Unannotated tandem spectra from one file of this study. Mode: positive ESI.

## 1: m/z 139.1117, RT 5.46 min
-----
(55.0544 9999)
-----

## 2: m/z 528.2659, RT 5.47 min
-----
(528.2651 9999)
-----

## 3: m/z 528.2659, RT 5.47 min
-----
(528.2681 9999)
(483.2455 5693)
(73.0283 3942)
(455.2491 2817)
-----

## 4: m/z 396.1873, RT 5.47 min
-----
(396.1877 9999)
-----

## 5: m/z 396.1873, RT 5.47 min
-----
(181.0859 9999)
(225.1131 7729)
(133.1014 1859)
(179.1074 1853)
(151.1110 1564)
-----

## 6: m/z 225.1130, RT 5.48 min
-----
(225.1134 9999)
-----

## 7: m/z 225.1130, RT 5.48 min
-----
(181.0858 9999)
(135.0802 6742)
-----

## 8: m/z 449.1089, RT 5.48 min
-----
(449.1133 9999)
-----

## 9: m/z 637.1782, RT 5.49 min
-----
(637.1822 9999)
-----

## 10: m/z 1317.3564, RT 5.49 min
-----
(1317.3628 9999)
-----

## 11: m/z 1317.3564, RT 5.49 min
-----
(1317.3663 9999)
(883.2374 5839)
(595.1490 3293)
(1155.3086 2358)
(721.1817 1592)
(273.0774 728)
(1045.2889 718)
(569.1317 539)
(567.1161 517)
(435.1306 494)
(449.1106 493)
(433.0943 467)
(393.0991 263)
(841.2057 230)
(585.1273 218)
(713.1546 215)
(993.2555 215)
(475.1249 195)
-----

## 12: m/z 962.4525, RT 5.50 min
-----
(962.4540 9999)
-----

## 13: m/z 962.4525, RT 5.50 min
-----
(962.4659 9999)
(654.3488 3010)
(816.4042 1728)
(652.3716 186)
(608.3425 162)
(918.4722 107)
(814.4257 106)
(772.4188 65)
(959.4366 51)
-----

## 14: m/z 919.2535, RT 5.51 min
-----
(919.2571 9999)
-----

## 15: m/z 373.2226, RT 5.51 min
-----
(373.2235 9999)
-----

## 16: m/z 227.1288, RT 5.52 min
-----
(227.1289 9999)
-----

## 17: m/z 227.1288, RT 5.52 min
-----
(121.1035 9999)
(79.0561 9438)
-----

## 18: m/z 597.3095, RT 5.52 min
-----
(592.3550 9999)
(54.0095 8593)
(575.3276 3628)
(593.3581 2788)
(347.1434 1882)
(227.1291 1654)
(597.3093 1424)
(68.0122 1269)
(576.3315 1125)
(207.1593 770)
(521.3318 683)
(245.1389 682)
(357.1448 607)
(594.3600 598)
(528.2656 568)
(319.1292 496)
(229.1416 473)
(338.1395 461)
-----

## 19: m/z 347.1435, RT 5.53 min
-----
(347.1453 9999)
-----

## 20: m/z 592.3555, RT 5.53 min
-----
(592.3542 9999)
-----

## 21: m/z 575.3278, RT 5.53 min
-----
(54.0095 9999)
(575.3282 3615)
(225.1129 1869)
(68.0123 1483)
(396.1869 1105)
(227.1287 770)
(528.2650 725)
(207.1595 676)
(401.1423 528)
(449.1081 454)
(444.2452 444)
(229.1414 439)
(227.1745 435)
(382.2195 420)
(399.2462 414)
-----

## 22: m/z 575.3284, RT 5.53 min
-----
(575.3297 9999)
(73.0287 3899)
(133.0877 3535)
-----

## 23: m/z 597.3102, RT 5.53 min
-----
(597.3112 9999)
-----

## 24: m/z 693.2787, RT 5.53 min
-----
(693.2810 9999)
-----

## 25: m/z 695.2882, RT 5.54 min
-----
(695.2943 9999)
-----

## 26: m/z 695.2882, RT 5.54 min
-----
(538.2218 9999)
(506.1957 7646)
(166.0864 1521)
(353.1145 1282)
(325.1200 1232)
(341.1159 986)
(695.2928 817)
(488.1836 687)
(465.1918 568)
(478.2008 540)
(293.0932 532)
(320.1338 487)
(319.1300 480)
(301.1195 449)
(138.0913 434)
(204.0658 432)
(172.0406 428)
(373.1399 408)
-----

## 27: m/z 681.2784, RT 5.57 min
-----
(681.2770 9999)
-----

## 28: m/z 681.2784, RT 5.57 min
-----
(319.1309 9999)
(301.1194 7607)
(337.1411 4992)
(259.1090 4504)
(681.2827 2976)
(663.2701 2737)
-----

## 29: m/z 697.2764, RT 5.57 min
-----
(697.2720 9999)
(693.2769 7807)
(694.2803 3049)
(695.2856 1700)
-----

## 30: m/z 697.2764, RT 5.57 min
-----
(345.1469 9999)
(300.1198 6987)
(318.1227 6938)
(140.0708 5039)
(662.2643 3833)
(336.1331 3559)
(313.1197 3452)
(697.2806 2893)
(540.2369 2719)
(508.2103 1756)
(206.0816 1742)
(204.0663 1529)
(272.1173 1383)
(287.1041 1266)
(258.1009 1048)
(367.1294 968)
-----

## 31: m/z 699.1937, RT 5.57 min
-----
(699.1938 9999)
-----

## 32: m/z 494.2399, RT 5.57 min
-----
(494.2430 9999)
-----

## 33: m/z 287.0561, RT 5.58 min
-----
(287.0569 9999)
-----

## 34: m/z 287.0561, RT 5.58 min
-----
(287.0554 9999)
(153.0178 1248)
-----

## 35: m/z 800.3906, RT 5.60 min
-----
(800.3904 9999)
-----

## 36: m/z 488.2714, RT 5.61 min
-----
(488.2712 9999)
-----

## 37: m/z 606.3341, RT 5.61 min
-----
(606.3333 9999)
-----

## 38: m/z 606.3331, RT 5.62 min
-----
(488.2711 9999)
(54.0095 9120)
(287.0562 2428)
(489.2736 2302)
(433.1135 2199)
(309.0975 1482)
(471.2437 1268)
(606.3337 1208)
(68.0123 1200)
(443.2491 942)
(493.2257 863)
(434.1171 562)
(490.2759 519)
(147.0442 501)
(473.1445 478)
(444.2482 452)
(288.0593 391)
-----

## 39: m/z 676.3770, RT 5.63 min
-----
(676.3770 9999)
-----

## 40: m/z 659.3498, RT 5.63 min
-----
(659.3489 9999)
-----

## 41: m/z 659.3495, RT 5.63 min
-----
(54.0096 9999)
(488.2712 5239)
(621.1827 2705)
(659.3499 1811)
(68.0124 1420)
(489.2737 1212)
(622.1852 931)
(606.3342 723)
(471.2443 721)
(493.2264 559)
(443.2486 539)
(535.1089 477)
(309.0973 472)
(640.3518 460)
(186.2222 449)
(494.2365 433)
(362.2238 420)
-----

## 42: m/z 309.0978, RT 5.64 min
-----
(309.0987 9999)
-----

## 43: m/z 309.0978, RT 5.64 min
-----
(147.0431 9999)
-----

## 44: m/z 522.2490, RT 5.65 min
-----
(522.2512 9999)
(162.0225 4289)
(393.2090 4069)
-----

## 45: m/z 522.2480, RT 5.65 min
-----
(54.0094 9999)
(447.0927 1999)
(488.2708 1990)
(522.2483 1976)
(68.0122 1461)
(262.1808 960)
(325.0925 592)
(448.0958 521)
(489.2730 465)
-----

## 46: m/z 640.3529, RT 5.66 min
-----
(640.3521 9999)
-----

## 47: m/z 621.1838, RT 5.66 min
-----
(621.1862 9999)
-----

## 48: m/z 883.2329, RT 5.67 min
-----
(883.2318 9999)
-----

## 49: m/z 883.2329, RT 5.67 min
-----
(883.2419 9999)
(595.1519 5375)
(567.1203 3818)
(433.0972 2883)
(721.1858 2308)
(569.1354 1206)
(449.1127 1022)
(405.0649 871)
(247.0628 660)
(585.1306 564)
(415.0858 550)
(475.1274 484)
(287.0583 428)
(407.0803 385)
(747.1862 330)
(461.1126 273)
(273.0782 226)
(729.1751 188)
-----

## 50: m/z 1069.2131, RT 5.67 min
-----
(1069.2136 9999)
-----

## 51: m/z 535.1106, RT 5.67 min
-----
(535.1130 9999)
-----

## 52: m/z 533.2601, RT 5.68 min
-----
(533.2607 9999)
-----

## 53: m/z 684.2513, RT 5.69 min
-----
(684.2499 9999)
-----

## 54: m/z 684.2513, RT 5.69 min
-----
(205.0863 9999)
(265.1080 8691)
(401.1605 7240)
(684.2512 4873)
-----

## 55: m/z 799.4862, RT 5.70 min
-----
(799.4862 9999)
-----

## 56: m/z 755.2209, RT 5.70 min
-----
(755.2239 9999)
-----

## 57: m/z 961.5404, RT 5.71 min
-----
(961.5406 9999)
-----

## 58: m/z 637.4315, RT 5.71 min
-----
(637.4321 9999)
-----

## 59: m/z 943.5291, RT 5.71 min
-----
(943.5293 9999)
-----

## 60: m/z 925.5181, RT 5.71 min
-----
(925.5184 9999)
-----

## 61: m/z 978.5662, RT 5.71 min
-----
(978.5654 9999)
-----

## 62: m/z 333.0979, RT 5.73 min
-----
(333.0983 9999)
-----

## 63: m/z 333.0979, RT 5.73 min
-----
(151.0397 9999)
(167.0345 8593)
-----

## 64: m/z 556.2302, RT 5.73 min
-----
(556.2303 9999)
-----

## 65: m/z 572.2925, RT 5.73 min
-----
(572.2922 9999)
-----

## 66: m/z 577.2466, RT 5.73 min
-----
(54.0096 9999)
(572.2922 6098)
(573.2951 1701)
(577.2468 1404)
(68.0123 1368)
(555.2646 1137)
(189.0760 705)
(488.2704 611)
(502.2489 472)
(433.1133 457)
(574.2968 441)
(435.1650 435)
(186.2220 428)
-----

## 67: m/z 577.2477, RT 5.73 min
-----
(577.2474 9999)
-----

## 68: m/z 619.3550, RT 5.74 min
-----
(619.3569 9999)
(393.1013 5815)
-----

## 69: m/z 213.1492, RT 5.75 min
-----
(55.0547 9999)
(213.1513 7270)
(195.1396 3225)
(97.0663 2932)
-----

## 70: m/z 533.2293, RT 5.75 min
-----
(54.0095 9999)
(533.2296 5112)
(68.0122 1479)
(213.1491 1111)
(488.2707 460)
-----

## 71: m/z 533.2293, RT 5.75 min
-----
(533.2310 9999)
(176.1077 2964)
(245.1661 1706)
(205.0499 393)
-----

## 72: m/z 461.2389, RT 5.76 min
-----
(461.2386 9999)
-----

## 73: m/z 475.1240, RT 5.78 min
-----
(475.1249 9999)
-----

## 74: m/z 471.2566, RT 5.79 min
-----
(471.2573 9999)
-----
